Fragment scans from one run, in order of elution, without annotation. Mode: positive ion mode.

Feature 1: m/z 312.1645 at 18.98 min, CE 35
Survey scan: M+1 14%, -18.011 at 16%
126.0321:10 132.0485:100 186.1532:12 196.9840:14 213.2389:7 221.1500:11 252.0600:6 266.0586:13 269.9299:6 276.0982:12 277.1402:10 285.0666:6 294.2646:62 295.1256:8

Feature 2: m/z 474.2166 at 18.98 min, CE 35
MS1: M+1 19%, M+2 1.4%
163.9460:10 289.8883:9 294.2064:24 295.1523:18 312.3181:24 324.9756:53 325.9643:100 343.0014:26 344.0213:39 415.1491:9 449.0856:18 457.1509:20 461.8864:14 463.1516:26

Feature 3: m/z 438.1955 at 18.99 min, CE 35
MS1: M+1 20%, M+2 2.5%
126.9404:50 132.0110:100 132.9931:27 162.8678:8 271.0486:9 306.6958:7 385.2513:8 395.0293:8 407.9177:7 408.7589:7 418.1223:18 420.0402:34 421.0129:62 430.1194:77

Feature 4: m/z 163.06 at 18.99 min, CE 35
84.9228:3 96.8838:5 98.9764:2 102.9018:5 106.8872:2 114.9590:12 116.9241:98 126.9279:13 134.8813:33 144.8518:100

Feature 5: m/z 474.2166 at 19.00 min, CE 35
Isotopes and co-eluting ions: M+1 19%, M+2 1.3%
162.8174:27 276.0817:10 295.0761:12 312.0019:12 312.9339:38 324.8701:90 325.9532:100 342.9655:55 344.0236:21 425.5062:14 438.8923:10 457.2029:33 463.0502:18 465.7630:12

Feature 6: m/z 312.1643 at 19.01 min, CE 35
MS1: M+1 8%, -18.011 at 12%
132.0087:100 148.1842:6 167.9692:5 185.1349:5 186.0719:8 196.9752:15 209.0291:3 213.0235:3 214.1554:3 234.2278:4 255.1360:6 276.2794:10 284.2736:6 294.1973:64

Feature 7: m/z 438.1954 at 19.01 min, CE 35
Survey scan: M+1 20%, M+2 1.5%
126.9870:12 132.1737:67 133.1632:25 158.0985:40 307.3322:22 352.2118:19 359.9374:13 365.1608:15 418.2101:100 420.8826:29 421.7857:6 430.2494:34

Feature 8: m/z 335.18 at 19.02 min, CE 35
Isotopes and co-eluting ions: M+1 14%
204.0428:39 209.1618:3 247.2097:4 254.0421:9 257.0803:9 261.1029:7 271.2244:3 273.1878:7 281.2975:5 287.0803:3 289.1555:8 299.2756:6 306.9425:9 317.0579:100

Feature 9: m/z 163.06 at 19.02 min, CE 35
85.0308:2 90.9813:2 96.9795:6 102.8690:9 107.0235:2 114.9010:10 116.9931:81 120.9974:2 126.8849:11 134.9322:27 144.8706:100

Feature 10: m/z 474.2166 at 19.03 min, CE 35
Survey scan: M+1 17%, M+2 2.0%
162.9648:40 163.9193:12 306.6723:8 307.7056:10 312.0040:8 312.9859:41 324.9749:100 325.9790:77 342.8467:77 343.9219:50 398.0235:12 414.2396:13 457.1308:47 465.8393:34

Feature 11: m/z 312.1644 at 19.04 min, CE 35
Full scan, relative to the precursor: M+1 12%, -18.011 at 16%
126.1462:5 132.0481:100 186.1664:6 197.0266:11 213.0945:6 221.7971:9 246.0944:5 276.3086:9 283.1121:12 284.1599:4 294.0236:44 302.3014:7 303.7009:8 305.6890:4

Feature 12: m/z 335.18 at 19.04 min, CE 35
132.1394:8 148.0921:2 189.0468:2 204.0081:29 245.0054:4 261.1016:4 265.1814:3 289.3565:8 291.3467:6 299.2102:6 305.2002:4 307.2798:9 317.0832:100 328.9194:10

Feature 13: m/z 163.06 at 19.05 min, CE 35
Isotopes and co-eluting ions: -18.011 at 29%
84.9951:3 98.8996:3 103.0283:11 114.8486:16 116.9913:59 127.0334:12 134.8628:43 144.8484:100

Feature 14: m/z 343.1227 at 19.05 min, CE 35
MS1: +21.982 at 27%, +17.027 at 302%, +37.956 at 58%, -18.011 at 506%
147.0523:8 196.9126:9 213.1357:5 221.2491:5 245.1139:7 250.9900:4 259.1193:4 264.7745:8 289.1614:11 297.2097:7 307.1117:9 325.0679:100 326.1932:7 334.2634:29

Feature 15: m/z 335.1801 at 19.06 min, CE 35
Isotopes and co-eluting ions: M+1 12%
132.0500:10 204.1397:22 237.1650:4 254.2181:7 256.8774:9 260.9774:4 272.9631:4 275.0529:8 289.1779:8 291.2407:4 299.1456:21 304.9948:4 307.2815:4 317.1095:100

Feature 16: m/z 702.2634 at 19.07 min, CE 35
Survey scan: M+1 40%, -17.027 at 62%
476.2538:19 603.8366:100 684.5295:21

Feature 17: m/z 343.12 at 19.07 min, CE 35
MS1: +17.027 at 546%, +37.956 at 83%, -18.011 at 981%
162.8790:13 244.0607:36 259.1755:6 279.2402:4 283.1827:7 297.0811:6 299.2431:5 307.0712:10 315.0723:27 324.2176:18 325.1231:100 329.7999:7 334.1129:18 337.3924:7

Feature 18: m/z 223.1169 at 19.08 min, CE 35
97.0143:3 126.8445:3 158.8802:7 160.9583:3 162.9577:16 169.0343:6 176.9692:60 180.9643:5 186.8946:28 193.0518:6 195.1701:11 204.9306:100 206.0088:4 207.1159:6

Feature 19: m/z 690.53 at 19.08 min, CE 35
271.0658:81 510.2194:88 640.3054:100 663.7042:42

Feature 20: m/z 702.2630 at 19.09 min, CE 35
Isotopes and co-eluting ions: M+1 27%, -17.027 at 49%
326.1284:16 457.3510:12 541.3431:22 586.0740:14 587.0178:22 587.6644:10 593.2542:13 602.3140:28 604.4429:100 605.4520:13 610.3821:12 658.2119:13 666.1210:10 683.9247:100

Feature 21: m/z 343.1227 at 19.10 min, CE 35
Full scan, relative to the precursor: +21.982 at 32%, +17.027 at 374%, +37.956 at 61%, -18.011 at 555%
146.9312:3 154.0578:3 163.0977:6 181.1615:5 240.8280:4 244.2292:3 258.9500:12 281.3308:4 283.2859:10 297.1250:14 306.7943:8 308.3630:5 324.9527:100 326.3201:3

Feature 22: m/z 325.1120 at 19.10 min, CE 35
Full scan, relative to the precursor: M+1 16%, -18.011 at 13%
127.9594:12 131.9799:7 163.8026:7 206.1696:6 215.0779:17 217.9185:14 230.2069:7 260.0068:16 268.1187:27 269.2616:67 271.9095:15 290.0049:100 298.3384:6 308.2968:54

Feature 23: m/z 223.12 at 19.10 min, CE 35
97.0274:8 114.9641:3 144.9960:3 150.9932:3 152.9716:4 156.8343:12 162.9570:21 169.0439:10 176.8989:56 180.9440:4 186.9060:18 193.0703:9 195.0488:5 204.9679:100

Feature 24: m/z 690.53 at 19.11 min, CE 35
345.0816:37 510.1804:38 519.0667:44 528.3510:72 542.3654:21 558.1577:45 570.0560:34 636.1134:100 672.3264:56

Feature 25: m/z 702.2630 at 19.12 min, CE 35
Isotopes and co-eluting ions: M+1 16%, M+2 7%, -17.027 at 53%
439.2665:15 457.4715:10 483.1947:12 486.2407:14 490.3907:11 536.0338:15 540.3149:12 558.1526:41 569.0806:11 586.4109:17 604.3907:80 650.4950:10 674.1315:23 683.5456:100

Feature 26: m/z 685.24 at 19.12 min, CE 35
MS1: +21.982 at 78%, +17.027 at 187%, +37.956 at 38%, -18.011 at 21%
324.9870:100 415.0039:98 433.2810:67 438.1140:26 510.2961:56 577.3052:44 610.9891:82 666.1451:55 667.7272:39

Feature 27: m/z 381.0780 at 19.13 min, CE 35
162.9815:6 173.0765:11 190.8489:15 219.0423:26 249.0156:100 265.2159:8 284.2607:9 290.1661:81 291.1700:37 317.0600:13 335.1545:13 347.2596:20 363.2814:40 371.7798:15

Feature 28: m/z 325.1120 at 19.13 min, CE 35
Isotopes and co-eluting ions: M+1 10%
145.9634:18 202.8815:16 253.9330:11 260.1208:19 268.1883:36 269.1375:100 270.1556:28 271.9935:38 289.0435:12 289.8942:79 307.2453:21 307.9919:62 309.1426:14 316.9260:15

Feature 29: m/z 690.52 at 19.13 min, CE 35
401.4272:11 427.8902:36 445.3225:28 490.0316:24 510.3330:36 558.3798:12 586.2329:6 594.7199:25 606.2154:6 609.2969:21 666.4456:100 672.2194:88 672.8224:11 673.6794:21

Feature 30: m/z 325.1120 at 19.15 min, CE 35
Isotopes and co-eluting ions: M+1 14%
146.0497:2 213.1967:4 229.8965:3 233.0497:2 266.1586:3 268.1730:30 269.2440:100 270.2131:19 272.0833:7 278.1872:2 289.9113:17 291.1337:3 308.0773:22 309.2935:3

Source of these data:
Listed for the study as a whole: food metagenome, blank sample
MS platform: LTQ-FT (Thermo Fisher Scientific)
Sample: organism: food metagenome; food: Lactic acid bacteria beverages
Study: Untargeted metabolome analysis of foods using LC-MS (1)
